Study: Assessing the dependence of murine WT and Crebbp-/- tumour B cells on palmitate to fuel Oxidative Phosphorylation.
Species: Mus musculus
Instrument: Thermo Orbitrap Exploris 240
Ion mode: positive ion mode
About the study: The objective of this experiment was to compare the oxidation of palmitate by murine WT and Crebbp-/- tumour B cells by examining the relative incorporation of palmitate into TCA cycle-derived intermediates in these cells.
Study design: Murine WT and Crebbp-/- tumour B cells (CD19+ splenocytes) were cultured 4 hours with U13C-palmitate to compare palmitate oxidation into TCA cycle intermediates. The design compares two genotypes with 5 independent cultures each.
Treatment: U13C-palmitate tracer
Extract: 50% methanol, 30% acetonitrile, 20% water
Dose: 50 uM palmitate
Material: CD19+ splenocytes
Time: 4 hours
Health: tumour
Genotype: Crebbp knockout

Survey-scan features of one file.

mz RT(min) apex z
299.970 9.12 2.1e5 -
247.094 9.12 1.4e5 -
401.918 9.12 8.3e4 -
120.966 9.12 6.5e4 -
379.936 9.13 3.2e5 -
457.927 9.13 1.7e5 -
261.985 9.13 1.2e5 -
600.922 9.13 1.0e5 -
669.858 9.13 6.7e4 -
524.927 9.13 6.1e4 -
502.945 9.15 3.3e5 -
481.885 9.15 1.9e5 -
557.880 9.15 1.0e5 -
337.980 9.15 9.4e4 -
240.003 9.15 8.5e4 -
443.943 9.15 8.2e4 -
655.857 9.15 7.7e4 -
571.881 9.15 6.7e4 -
435.957 9.15 6.7e4 -
459.903 9.16 1.0e6 1
599.836 9.16 1.1e5 -
335.074 9.16 5.4e4 -
98.984 9.19 1.9e5 -
490.892 9.19 7.6e4 -
196.961 9.21 2.3e5 -
400.901 9.21 1.8e5 -
116.011 9.21 1.4e5 -
294.938 9.21 8.8e4 -
314.075 9.21 8.4e4 -
311.965 9.21 6.4e4 -
588.869 9.21 6.1e4 -
703.872 9.21 5.5e4 -
392.915 9.22 1.4e5 -
507.918 9.22 1.3e5 -
409.942 9.22 1.0e5 -
605.895 9.22 8.2e4 -
433.887 9.24 6.2e5 1
629.841 9.24 1.0e5 -
653.787 9.24 8.7e4 -
279.686 9.25 1.1e5 -
414.897 9.25 1.1e5 -
573.820 9.25 1.1e5 -
531.864 9.27 1.6e5 -
556.794 9.27 1.0e5 -
218.943 9.27 7.6e4 -
476.827 9.27 6.3e4 -
438.843 9.29 6.7e5 1
612.814 9.29 6.8e4 -
658.742 9.29 6.3e4 -
454.817 9.29 5.4e4 -
514.838 9.30 2.0e5 -
654.771 9.30 1.8e5 -
353.921 9.30 1.7e5 -
336.894 9.32 5.9e5 1
414.884 9.32 5.1e5 -
626.816 9.32 1.0e5 -
540.834 9.32 8.3e4 -
447.068 9.38 8.5e5 1
324.059 9.38 2.5e5 -
346.041 9.38 5.3e4 -
631.150 9.39 2.2e5 1
460.825 9.39 1.2e5 -
416.882 9.39 8.2e4 -
536.819 9.39 7.1e4 -
212.088 9.41 3.4e5 -
578.776 9.41 8.0e4 -
415.885 9.41 7.4e4 -
396.861 9.41 5.2e4 -
528.839 9.42 2.4e5 -
212.090 9.44 3.9e5 -
74.096 9.44 2.4e5 -
332.885 9.44 1.2e5 -
436.878 9.44 5.8e4 -
100.074 9.44 5.2e4 -
358.876 9.46 2.4e5 -
649.931 9.47 8.6e4 -
550.821 9.47 7.2e4 -
430.862 9.49 4.5e5 -
436.866 9.49 1.6e5 -
527.996 9.49 8.5e4 -
676.753 9.49 8.0e4 -
357.934 9.50 1.6e5 -
373.912 9.50 1.4e5 -
240.925 9.50 1.1e5 -
297.160 9.50 9.3e4 -
338.902 9.50 7.1e4 -
569.964 9.50 5.2e4 -
648.798 9.52 7.9e4 -
456.841 9.53 7.4e4 -
554.818 9.53 7.4e4 -
570.795 9.56 8.2e4 -
687.022 9.56 5.8e4 -
498.809 9.56 5.4e4 -
98.071 9.58 1.5e5 -
665.040 9.58 1.5e5 1
103.087 9.58 1.0e5 -
85.076 9.58 7.2e4 -
584.089 9.60 1.0e6 1
405.010 9.60 4.9e5 1
589.045 9.60 2.3e5 1
